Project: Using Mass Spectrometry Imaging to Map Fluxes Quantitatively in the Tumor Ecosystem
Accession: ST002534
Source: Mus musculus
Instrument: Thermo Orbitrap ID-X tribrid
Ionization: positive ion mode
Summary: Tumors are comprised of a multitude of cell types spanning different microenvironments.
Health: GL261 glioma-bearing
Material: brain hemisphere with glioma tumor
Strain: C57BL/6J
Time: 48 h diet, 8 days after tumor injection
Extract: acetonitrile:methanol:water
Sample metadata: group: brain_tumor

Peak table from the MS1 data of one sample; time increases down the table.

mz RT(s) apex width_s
112.039 861 1.4e3 26
70.065 861 1.4e3 22
144.982 863 8.5e4 16
159.061 863 5.7e3 38
137.050 863 4.8e3 48
427.378 863 2.5e3 76
280.121 863 2.2e3 24
181.122 863 1.9e3 91
238.935 863 1.5e3 24
95.996 863 1.4e3 38
114.091 865 6.1e3 18
89.060 865 5.7e3 48
158.154 865 5.1e3 24
123.040 865 4.4e3 16
134.012 865 3.9e3 8
97.991 865 3.6e3 16
151.096 865 2.7e3 22
150.077 865 1.7e3 20
120.024 867 7.0e3 24
220.932 867 6.5e3 10
191.091 867 6.4e3 36
172.116 867 3.4e3 42
132.065 867 2.7e3 28
112.076 867 2.5e3 14
142.051 867 1.8e3 32
95.049 867 1.4e3 18
212.092 870 5.4e4 48
161.050 870 8.3e3 28
193.995 870 7.1e3 121
143.040 870 4.4e3 38
130.086 870 3.8e3 40
750.804 870 3.5e3 28
520.816 870 1.9e3 46
144.102 870 1.8e3 40
141.066 870 1.6e3 10
147.984 870 1.5e3 24
130.159 871 1.0e4 28
164.067 871 4.0e3 20
158.081 871 2.3e3 71
440.852 871 1.8e3 24
149.060 871 1.4e3 16
177.975 873 1.1e4 18
100.076 873 7.0e3 22
191.091 873 6.0e3 26
103.075 873 5.4e3 8
128.071 873 4.8e3 14
163.133 873 4.6e3 14
74.060 873 3.7e3 20
110.060 873 3.6e3 16
110.071 873 2.9e3 10
152.107 873 2.1e3 68
161.096 873 2.0e3 32
151.086 873 1.5e3 38
660.758 873 1.5e3 24
221.017 873 1.4e3 20
74.096 875 5.1e4 10
112.051 875 9.0e3 50
114.091 875 8.1e3 16
116.071 875 5.8e3 34
95.060 875 4.2e3 16
159.113 875 3.6e3 24
794.754 875 3.5e3 16
152.082 875 2.7e3 16
84.081 875 2.4e3 20
105.033 875 2.2e3 65
516.832 875 2.1e3 22
500.829 875 1.9e3 66
106.086 875 1.5e3 14
160.097 875 1.4e3 24
103.956 877 6.4e3 42
111.055 877 4.7e3 26
126.055 877 4.5e3 22
105.070 877 2.9e3 77
113.034 877 2.1e3 38
113.060 877 2.0e3 34
189.123 877 2.0e3 72
696.767 877 1.8e3 20
118.035 877 1.5e3 40
183.101 877 1.4e3 38
144.066 879 4.3e3 42
261.949 879 1.9e3 67
198.124 879 1.9e3 24
155.081 879 1.4e3 16
190.107 881 7.5e3 24
91.054 881 3.5e3 16
118.086 881 3.0e3 38
112.076 881 2.5e3 20
107.070 881 1.6e3 36
880.827 881 1.6e3 22
121.966 883 4.7e4 14
352.928 883 1.6e4 12
72.081 883 5.5e3 28
102.055 883 5.4e3 28
132.102 883 5.1e3 22
99.055 883 4.0e3 22
132.965 883 3.6e3 28
86.096 883 3.5e3 20
155.070 883 3.4e3 28
98.060 883 3.0e3 57
110.071 883 2.8e3 24
137.071 883 2.2e3 28
277.926 883 2.1e3 58
78.009 883 2.0e3 69
139.087 883 1.9e3 78
168.102 883 1.8e3 36
174.128 883 1.8e3 54
175.039 883 1.6e3 22
197.117 883 1.6e3 36
294.154 883 1.6e3 42
193.998 885 4.6e4 131
100.076 885 9.0e3 22
91.029 885 8.8e3 28
726.845 885 7.7e3 117
80.049 885 7.3e3 26
120.024 885 7.2e3 34
157.028 885 6.8e3 18
123.040 885 6.2e3 24
88.076 885 5.8e3 24
123.080 885 5.7e3 42
173.081 885 4.8e3 12
164.067 885 4.6e3 20
163.133 885 4.5e3 14
113.107 885 4.1e3 30
198.001 885 3.8e3 48
159.113 885 3.6e3 10
134.012 885 3.5e3 45
74.060 885 3.1e3 16
126.091 885 2.5e3 36
178.123 885 2.1e3 39
410.041 885 1.4e3 26
215.094 885 1.4e3 16
74.096 887 6.6e4 20
146.980 887 5.9e4 12
103.956 887 8.5e3 10
202.925 887 6.1e3 67
83.060 887 5.7e3 20
145.985 887 5.6e3 32
84.044 887 5.5e3 61
137.050 887 5.2e3 8
123.100 887 4.1e3 36
126.055 887 3.9e3 10
96.044 887 3.7e3 18
97.991 887 3.1e3 22
237.993 887 2.0e3 30
302.896 887 2.0e3 71
792.791 887 1.7e3 16
213.092 887 1.6e3 30
318.899 887 1.5e3 18
456.837 887 1.5e3 14
612.796 887 1.4e3 30
123.055 889 4.6e4 43
128.953 889 6.6e3 16
296.917 889 5.3e3 115
139.018 889 4.7e3 76
100.024 889 4.6e3 30
199.180 889 4.4e3 24
105.954 889 4.4e3 16
114.055 889 3.5e3 79
100.039 889 2.8e3 26
148.060 889 2.7e3 47
195.088 889 2.5e3 70
152.071 889 2.5e3 57
115.050 889 2.0e3 56
269.107 889 1.8e3 42
436.860 889 1.7e3 14
140.107 889 1.5e3 20
166.072 889 1.5e3 14
158.958 891 1.1e4 8
130.967 891 7.8e3 32
113.071 891 5.3e3 12
128.071 891 4.9e3 65
139.123 891 4.2e3 42
130.050 891 3.8e3 26
159.113 891 3.5e3 12
131.118 893 8.6e3 14
130.086 893 3.8e3 51
132.065 893 3.1e3 30
176.959 893 2.5e3 14
214.253 893 2.1e3 71
204.089 893 2.0e3 20
140.082 893 1.4e3 41
141.051 895 8.9e3 12
115.087 895 4.2e3 28
151.096 895 3.0e3 26
151.061 895 3.0e3 66
122.071 895 1.5e3 18
277.972 897 4.8e3 10
435.930 897 3.5e3 81
86.096 897 3.2e3 8
136.076 897 3.0e3 85
88.112 899 9.8e3 50
161.050 899 6.8e3 14
83.060 899 6.5e3 12
145.986 899 5.6e3 12
113.107 899 4.8e3 12
170.118 899 4.8e3 46
111.055 899 4.2e3 8
99.055 899 4.2e3 16
69.033 899 2.3e3 51
102.013 899 1.9e3 24
